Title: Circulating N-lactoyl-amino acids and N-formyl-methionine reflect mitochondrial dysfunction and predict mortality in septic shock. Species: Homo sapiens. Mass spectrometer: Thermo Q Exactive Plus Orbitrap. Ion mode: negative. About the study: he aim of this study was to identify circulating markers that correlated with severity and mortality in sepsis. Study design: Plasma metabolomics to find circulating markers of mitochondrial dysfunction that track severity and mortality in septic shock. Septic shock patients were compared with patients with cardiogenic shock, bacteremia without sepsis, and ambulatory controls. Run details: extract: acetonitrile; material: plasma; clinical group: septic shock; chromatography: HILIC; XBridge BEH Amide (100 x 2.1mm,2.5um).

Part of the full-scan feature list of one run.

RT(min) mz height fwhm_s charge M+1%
3.29 261.087 3.0e5 7 - -
3.29 160.842 3.0e5 43 - -
3.29 257.151 2.9e5 12 - -
3.29 465.249 2.9e5 12 1 38
3.29 212.839 2.8e5 12 - -
3.29 374.082 2.7e5 14 - -
3.29 149.025 2.3e5 9 - -
3.29 208.061 2.2e5 10 - -
3.29 495.296 2.0e5 16 - -
3.29 178.066 1.9e5 9 - -
3.29 282.778 1.8e5 9 - -
3.29 137.892 1.7e5 16 - -
3.29 226.816 1.6e5 10 - -
3.29 148.022 1.4e5 5 - -
3.29 275.104 1.1e5 8 - -
3.29 112.039 1.1e5 18 - -
3.29 136.863 1.1e5 39 - -
3.29 149.072 9.5e4 9 - -
3.29 386.715 9.2e4 10 - -
3.29 400.692 8.6e4 8 - -
3.29 442.677 7.7e4 10 - -
3.29 444.674 7.7e4 10 - -
3.29 125.900 7.4e4 12 - -
3.29 112.064 7.0e4 9 - -
3.29 277.033 6.7e4 12 - -
3.29 401.146 6.0e4 8 - -
3.29 404.687 5.5e4 6 - -
3.29 386.065 5.4e4 12 - -
3.29 300.749 4.5e4 8 - -
3.31 440.139 8.1e5 12 1 24
3.31 188.093 7.4e5 13 1 7
3.31 239.093 5.3e5 12 1 17
3.31 71.014 4.3e5 14 - -
3.31 211.061 3.7e5 13 - -
3.31 220.971 3.4e5 16 - -
3.31 284.775 2.9e5 12 - -
3.31 210.041 2.9e5 13 - -
3.31 261.007 2.6e5 13 - -
3.31 173.004 2.6e5 15 - -
3.31 311.077 2.5e5 12 - -
3.31 265.061 2.5e5 13 - -
3.31 258.992 2.3e5 9 - -
3.31 158.939 2.2e5 15 - -
3.31 328.757 1.8e5 12 - -
3.31 293.176 1.8e5 14 - -
3.31 481.219 1.7e5 8 - -
3.31 275.036 1.5e5 12 - -
3.31 190.054 1.5e5 10 - -
3.31 225.007 1.2e5 14 - -
3.31 313.120 1.2e5 12 - -
3.31 115.004 1.2e5 18 - -
3.31 433.236 1.1e5 9 - -
3.31 159.845 9.5e4 14 - -
3.31 342.078 8.8e4 13 - -
3.31 292.071 8.5e4 12 - -
3.31 148.024 8.4e4 5 - -
3.31 347.054 8.1e4 10 - -
3.31 229.038 8.0e4 10 - -
3.31 162.023 7.1e4 13 - -
3.31 340.737 6.3e4 10 - -
3.31 273.057 6.1e4 10 - -
3.31 361.151 5.3e4 12 - -
3.31 92.051 5.3e4 6 - -
3.31 224.002 5.0e4 10 - -
3.33 135.045 7.2e5 13 1 9
3.33 163.040 6.7e5 12 1 9
3.33 200.034 5.5e5 7 - -
3.33 291.083 4.0e5 8 - -
3.33 249.088 3.6e5 13 - -
3.33 132.868 3.5e5 49 - -
3.33 315.042 3.4e5 15 - -
3.33 134.865 2.3e5 25 - -
3.33 174.964 1.9e5 7 - -
3.33 137.036 1.9e5 22 - -
3.33 202.032 1.9e5 7 - -
3.33 347.038 1.8e5 8 - -
3.33 526.248 1.7e5 9 1 32
3.33 267.135 1.5e5 14 - -
3.33 172.098 1.3e5 13 - -
3.33 177.974 1.3e5 9 - -
3.33 130.957 1.2e5 48 - -
3.33 119.050 1.2e5 9 - -
3.33 221.053 1.2e5 6 - -
3.33 225.065 1.1e5 7 - -
3.33 357.159 1.1e5 22 - -
3.33 277.089 1.1e5 10 - -
3.33 184.005 1.0e5 6 - -
3.33 271.041 9.6e4 14 - -
3.33 173.057 9.4e4 14 - -
3.33 175.001 9.4e4 7 - -
3.33 255.064 9.1e4 7 - -
3.33 231.028 8.7e4 14 - -
3.33 329.153 8.4e4 13 - -
3.33 112.013 7.5e4 7 - -
3.33 445.209 6.6e4 7 - -
3.33 287.087 5.9e4 6 - -
3.33 269.113 5.2e4 8 - -
3.33 182.032 5.2e4 5 - -
3.33 200.986 5.0e4 9 - -
3.35 208.935 5.9e5 11 - -
3.35 528.264 4.8e5 8 - -
3.35 346.092 4.6e5 8 - -
3.35 210.932 2.4e5 11 - -
3.35 134.037 2.0e5 12 - -
3.35 381.119 1.6e5 13 - -
3.35 276.978 1.5e5 19 - -
3.35 222.968 1.5e5 18 - -
3.35 254.939 1.4e5 25 - -
3.35 220.061 1.1e5 9 - -
3.35 343.995 1.1e5 15 - -
3.35 510.279 8.1e4 8 - -
3.35 278.975 8.1e4 8 - -
3.35 737.787 7.6e4 8 - -
3.35 194.015 7.1e4 22 - -
3.35 161.842 7.0e4 9 - -
3.35 326.107 6.1e4 11 - -
3.35 155.046 4.9e4 19 - -
3.36 252.942 3.6e5 23 - -
3.36 310.116 3.6e5 8 1 15
3.36 330.919 3.5e5 18 1 22
3.36 348.089 1.6e5 8 - -
3.36 367.055 1.3e5 8 - -
3.36 214.997 1.2e5 15 - -
3.36 234.931 7.9e4 23 - -
3.36 323.054 7.7e4 7 - -
3.36 314.905 7.3e4 16 - -
3.36 253.942 7.1e4 20 - -
3.36 209.934 6.7e4 8 - -
3.36 321.001 4.0e4 5 - -
3.38 276.932 7.5e4 18 - -
3.38 172.958 6.6e4 18 - -
3.38 162.042 6.1e4 10 - -
3.40 245.078 5.8e5 8 1 11
3.40 187.019 2.2e5 12 - -
3.40 253.019 1.1e5 13 - -
3.40 282.052 7.1e4 8 - -
3.40 257.925 5.0e4 16 - -
3.40 127.897 3.6e4 10 - -
3.42 185.022 6.2e5 14 - -
3.42 276.055 1.4e5 11 - -
3.42 305.099 7.0e4 8 - -
3.42 385.029 5.5e4 7 - -
3.44 114.031 2.5e5 11 - -
3.44 193.013 2.1e5 10 - -
3.44 97.005 1.5e5 8 - -
3.44 158.119 5.0e4 7 - -
3.44 158.034 4.5e4 7 - -
3.46 305.055 6.9e5 10 1 11
3.46 248.024 3.2e5 11 1 9
3.46 293.055 1.0e5 10 - -
3.46 195.010 7.8e4 8 - -
3.48 258.921 2.0e5 29 - -
3.48 259.921 4.8e4 12 - -
3.53 151.040 4.2e5 27 - -
3.53 599.321 4.1e5 5 1 30
3.53 477.104 1.2e5 9 - -
3.53 411.108 7.3e4 7 - -
3.53 232.925 4.0e4 15 - -
3.53 643.290 3.7e4 7 - -
3.55 215.015 5.2e5 8 1 7
3.55 597.305 3.7e5 5 1 24
3.55 251.945 7.9e4 19 - -
3.55 313.120 5.5e4 6 - -
3.55 200.951 4.8e4 18 - -
3.55 581.241 3.6e4 5 - -
3.57 198.954 6.3e5 23 - -
3.57 595.289 6.0e5 5 1 33
3.57 344.157 3.8e5 6 2 35
3.57 368.117 3.1e5 5 - -
3.57 332.077 9.7e4 8 - -
3.57 199.954 7.6e4 19 - -
3.57 222.092 7.6e4 4 - -
3.57 278.055 5.5e4 6 - -
3.57 529.193 4.8e4 8 - -
3.57 695.998 3.9e4 13 - -
3.59 336.160 1.7e5 13 2 44
3.59 204.030 1.4e5 7 - -
3.59 326.107 1.1e5 6 - -
3.59 481.219 1.1e5 7 - -
3.59 479.229 9.2e4 5 - -
3.59 571.289 7.1e4 5 - -
3.61 262.620 7.7e5 6 - -
3.61 180.053 4.7e5 7 - -
3.61 127.051 2.4e5 8 - -
3.61 156.067 1.5e5 12 - -
3.61 303.082 9.9e4 6 - -
3.61 330.675 4.7e4 6 - -
3.61 445.208 4.2e4 7 - -
3.61 303.012 3.9e4 6 - -
3.61 839.003 3.8e4 12 - -
3.63 199.038 4.4e5 17 - -
3.63 77.016 2.9e5 10 - -
3.63 526.248 2.3e5 10 1 32
3.63 293.066 1.9e5 9 - -
3.63 197.958 1.5e5 26 - -
3.63 264.625 1.5e5 7 - -
3.63 201.035 1.4e5 19 - -
3.63 352.155 1.4e5 5 - -
3.63 108.920 9.5e4 24 - -
3.63 319.166 9.5e4 5 - -
3.63 275.104 8.1e4 5 - -
3.63 106.923 8.0e4 23 - -
3.65 252.088 9.2e5 6 - -
3.65 516.098 3.7e5 6 - -
3.65 350.088 2.6e5 7 - -
3.65 167.035 2.1e5 11 - -
3.65 144.970 1.8e5 24 - -
3.65 518.094 1.4e5 6 - -
3.65 384.138 1.1e5 6 - -
3.65 476.183 7.2e4 4 - -
3.65 695.332 5.5e4 13 - -
3.67 168.030 4.4e5 6 - -
3.67 87.973 4.1e5 24 - -
3.67 611.380 3.2e5 8 1 45
3.67 89.970 2.9e5 24 - -
3.67 427.091 2.2e5 6 - -
3.67 125.946 2.1e5 13 - -
3.67 281.249 2.0e5 18 - -
3.67 138.056 1.6e5 8 - -
3.67 197.973 1.4e5 23 - -
3.67 288.779 1.1e5 7 - -
3.67 98.036 9.9e4 9 - -
3.67 123.048 7.9e4 11 - -
3.67 328.484 7.8e4 9 - -
3.67 267.035 6.7e4 18 - -
3.67 500.323 6.7e4 9 - -
3.68 70.946 9.3e5 24 - -
3.68 245.093 6.2e5 5 - -
3.68 112.999 6.0e5 9 - -
3.68 140.976 5.7e5 24 1 19
3.68 107.050 4.9e5 3 - -
3.68 219.114 4.7e5 5 - -
3.68 74.940 2.6e5 22 - -
3.68 195.976 2.3e5 24 - -
3.68 72.993 2.3e5 18 - -
3.68 193.979 2.1e5 18 - -
3.68 101.072 2.0e5 3 - -
3.68 248.096 1.9e5 7 - -
3.68 125.036 1.9e5 8 - -
3.68 215.010 1.8e5 25 - -
3.68 123.949 1.6e5 18 - -
3.68 134.013 1.5e5 9 - -
3.68 104.044 1.5e5 8 - -
3.68 188.083 1.4e5 5 - -
3.68 269.212 1.3e5 15 - -
3.68 258.992 1.1e5 7 - -
3.68 945.009 1.1e5 8 - -
3.68 165.023 9.4e4 7 - -
3.68 91.051 8.3e4 24 - -
3.68 120.049 7.6e4 11 - -
3.70 116.035 1.0e6 9 1 10
3.70 286.116 9.7e5 5 2 27
3.70 261.008 8.7e5 6 - -
3.70 88.004 7.5e5 11 - -
3.70 158.082 6.6e5 6 - -
3.70 142.051 6.3e5 13 1 12
3.70 144.067 5.4e5 6 1 14
3.70 131.035 5.1e5 12 - -
3.70 112.986 4.9e5 12 - -
3.70 175.025 4.4e5 14 - -
3.70 126.031 4.3e5 12 - -
3.70 113.024 4.1e5 14 - -
3.70 159.066 3.1e5 7 - -
3.70 173.082 3.1e5 9 - -
3.70 119.045 2.9e5 13 - -
3.70 201.113 2.8e5 6 - -
3.70 105.019 2.8e5 11 - -
3.70 337.168 2.6e5 6 2 42
3.70 174.077 2.6e5 7 - -
3.70 187.098 2.2e5 9 - -
3.70 245.012 2.1e5 5 - -
3.70 108.030 1.9e5 8 - -
3.70 167.066 1.6e5 12 - -
3.70 157.062 1.1e5 11 - -
3.70 121.033 9.3e4 7 - -
3.70 114.056 8.4e4 19 - -
3.70 123.020 6.6e4 13 - -
3.70 138.031 6.0e4 11 - -
3.70 133.061 5.9e4 8 - -
3.70 199.098 5.7e4 9 - -
3.72 94.981 1.0e6 6 - -
3.72 255.233 9.9e5 23 1 13
3.72 221.111 9.8e5 4 - -
3.72 85.005 9.7e5 74 - -
3.72 161.082 8.5e5 4 - -
3.72 79.957 8.4e5 5 - -
3.72 183.139 8.2e5 4 - -
3.72 105.053 8.1e5 4 - -
3.72 197.068 7.3e5 11 - -
3.72 159.030 7.0e5 6 - -
3.72 237.025 6.3e5 4 - -
3.72 129.056 5.9e5 21 1 9
3.72 99.045 5.8e5 6 - -
3.72 255.160 5.5e5 5 - -
3.72 449.113 5.4e5 4 - -
3.72 231.992 5.3e5 4 - -
3.72 143.035 4.8e5 5 - -
3.72 129.037 4.4e5 5 - -
3.72 74.025 4.3e5 15 - -
3.72 125.991 4.1e5 4 - -
3.72 196.048 4.0e5 7 - -
3.72 273.007 3.6e5 5 - -
3.72 185.046 3.5e5 7 - -
3.72 481.245 3.5e5 6 - -
3.72 145.014 3.5e5 7 - -
3.72 253.145 3.4e5 4 - -
3.72 106.981 3.1e5 4 - -
3.72 137.987 3.0e5 7 - -
3.72 152.002 2.8e5 4 - -
3.72 182.950 2.6e5 11 - -
3.72 189.004 2.5e5 6 - -
3.72 186.114 2.5e5 4 - -
3.72 217.035 2.4e5 6 - -
3.72 263.249 2.4e5 7 - -
3.72 130.051 2.3e5 14 - -
3.72 262.963 2.3e5 9 - -
3.72 781.813 2.3e5 8 - -
3.72 139.017 2.2e5 5 - -
3.72 277.096 2.2e5 5 - -
3.72 157.087 2.0e5 13 - -
3.72 127.015 1.8e5 14 - -
3.72 279.233 1.8e5 14 - -
3.72 112.015 1.7e5 13 - -
3.72 112.040 1.6e5 8 - -
3.72 357.083 1.5e5 11 - -
3.72 123.056 1.2e5 9 - -
3.72 143.071 1.1e5 35 - -
3.72 361.151 9.4e4 11 - -
3.72 185.082 8.2e4 18 - -
3.72 122.976 8.1e4 6 - -
3.72 128.010 7.7e4 9 - -
3.72 152.023 7.5e4 7 - -
3.72 113.061 6.9e4 12 - -
3.72 171.066 6.9e4 14 - -
3.72 110.025 6.5e4 35 - -
3.74 90.019 6.9e5 20 - -
3.74 115.040 6.5e5 11 - -
3.74 234.081 4.4e5 5 - -
3.74 187.061 3.6e5 11 - -
3.74 111.045 3.2e5 5 - -
3.74 253.083 3.1e5 4 - -
3.74 144.030 3.0e5 8 - -
3.74 321.155 2.8e5 7 - -
3.74 207.014 2.7e5 11 - -
3.74 249.061 1.9e5 6 - -
3.74 389.103 1.8e5 6 - -
3.74 284.991 1.6e5 6 - -
3.74 316.660 1.5e5 9 - -
3.74 209.057 7.7e4 8 - -
3.74 206.017 7.2e4 7 - -
3.74 227.202 7.1e4 11 - -
3.76 128.047 3.9e5 6 - -
3.76 287.123 3.4e5 7 2 35
3.76 330.919 3.1e5 6 - -
3.76 158.046 2.7e5 5 - -
3.76 243.160 2.6e5 7 - -
3.76 305.055 2.4e5 7 - -
3.76 332.916 1.6e5 5 - -
3.76 312.909 1.5e5 34 - -
3.76 523.255 1.5e5 7 - -
3.76 271.626 1.5e5 5 - -
3.76 290.645 1.3e5 5 - -
3.76 351.147 5.0e4 7 - -
3.76 94.972 4.6e4 27 - -
3.78 230.023 1.0e6 6 - -
3.78 149.097 9.5e5 6 - -
3.78 464.302 4.1e5 7 1 33
3.78 150.056 3.4e5 6 - -
3.78 232.020 3.2e5 5 - -
3.78 262.014 2.4e5 6 - -
3.78 305.105 1.7e5 6 - -
3.78 283.069 1.6e5 6 - -
3.78 479.229 1.6e5 7 - -
3.78 193.087 1.6e5 5 - -
3.78 325.166 1.4e5 5 - -
3.78 164.023 1.2e5 5 - -
3.78 328.998 7.2e4 6 - -
3.80 440.139 8.4e5 19 1 23
3.80 233.084 6.7e5 6 - -
3.80 224.028 5.7e5 7 - -
3.80 232.976 3.8e5 6 - -
3.80 557.061 3.4e5 5 - -
3.80 312.073 3.3e5 5 - -
3.80 162.839 2.7e5 43 1 20
3.80 333.022 2.7e5 7 - -
3.80 96.960 2.4e5 6 - -
3.80 266.060 2.3e5 7 - -
3.80 236.103 2.1e5 6 - -
3.80 401.146 2.0e5 6 - -
3.80 204.088 1.8e5 7 - -
3.80 381.132 1.8e5 6 - -
3.80 232.088 1.5e5 7 - -
3.80 259.013 1.5e5 6 - -
3.80 163.007 1.4e5 9 - -
3.80 277.145 1.3e5 5 - -
3.80 242.044 1.2e5 14 - -
3.80 226.024 1.1e5 6 - -
3.80 136.040 8.9e4 14 - -
3.80 114.935 8.8e4 8 - -
3.80 125.900 7.8e4 18 - -
